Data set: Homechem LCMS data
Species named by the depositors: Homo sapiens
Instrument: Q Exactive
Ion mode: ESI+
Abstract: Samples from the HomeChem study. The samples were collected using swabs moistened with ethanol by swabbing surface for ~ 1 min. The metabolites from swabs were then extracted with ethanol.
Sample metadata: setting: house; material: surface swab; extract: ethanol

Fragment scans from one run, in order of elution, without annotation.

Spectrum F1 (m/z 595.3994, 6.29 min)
81.0701 <15%>
93.0699 <13%>
95.0858 <14%>
97.1012 <13%>
105.0700 <24%>
107.0856 <18%>
109.1013 <23%>
119.0855 <25%>
121.0652 <15%>
121.1010 <13%>
127.1118 <35%>
133.1011 <11%>
147.1168 <13%>
159.0808 <12%>
161.1326 <39%>
173.0962 <13%>
175.1115 <12%>
201.1276 <12%>
211.1115 <11%>
213.1276 <22%>
215.1432 <19%>
281.1901 <11%>
309.2205 <11%>
347.2378 <11%>
389.2833 <31%>
407.2946 <14%>
577.3873 <57%>
595.3937 <100%>

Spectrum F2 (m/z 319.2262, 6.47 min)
101.0595 <30%>
109.1457 <4%>
215.2397 <4%>
287.2038 <19%>
309.8547 <5%>
319.2248 <100%>

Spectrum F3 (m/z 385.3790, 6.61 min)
324.3262 <100%>
385.3777 <11%>

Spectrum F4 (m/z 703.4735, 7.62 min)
115.9707 <2%>
335.2194 <26%>
391.2472 <16%>
703.4750 <100%>

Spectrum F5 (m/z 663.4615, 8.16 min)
82.0399 <18%>
95.9784 <21%>
209.0792 <100%>
209.0971 <19%>
351.2156 <83%>
383.1411 <28%>
407.2000 <27%>
407.2466 <42%>
418.6605 <20%>
439.2060 <40%>
495.2682 <55%>
643.9400 <21%>

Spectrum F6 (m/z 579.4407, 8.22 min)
81.0702 <54%>
93.0702 <80%>
95.0854 <100%>
105.0698 <53%>
107.0855 <65%>
109.1009 <59%>
119.0853 <62%>
133.1008 <36%>
135.1172 <36%>
145.1012 <55%>
147.1175 <35%>
149.0968 <32%>
151.9573 <35%>
161.1318 <38%>
171.8302 <30%>
175.1489 <43%>
187.1475 <40%>
203.1799 <49%>
223.1476 <37%>
229.1586 <36%>
469.3470 <41%>
561.4284 <90%>

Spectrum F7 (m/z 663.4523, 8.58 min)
327.0779 <40%>
383.1405 <62%>
439.2029 <81%>
495.2654 <100%>
551.3270 <45%>
607.3893 <30%>

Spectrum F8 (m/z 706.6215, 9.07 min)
85.1012 <3%>
89.0598 <7%>
255.2319 <55%>
269.2480 <18%>
283.2632 <100%>

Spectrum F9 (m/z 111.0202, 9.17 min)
88.0044 <100%>
93.0700 <4%>
97.0096 <63%>
106.0146 <4%>

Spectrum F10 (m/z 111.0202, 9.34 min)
78.9990 <4%>
88.0043 <100%>
93.0699 <3%>
97.0096 <75%>
106.0149 <7%>

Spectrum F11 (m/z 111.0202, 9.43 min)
78.9992 <4%>
88.0043 <100%>
97.0096 <64%>
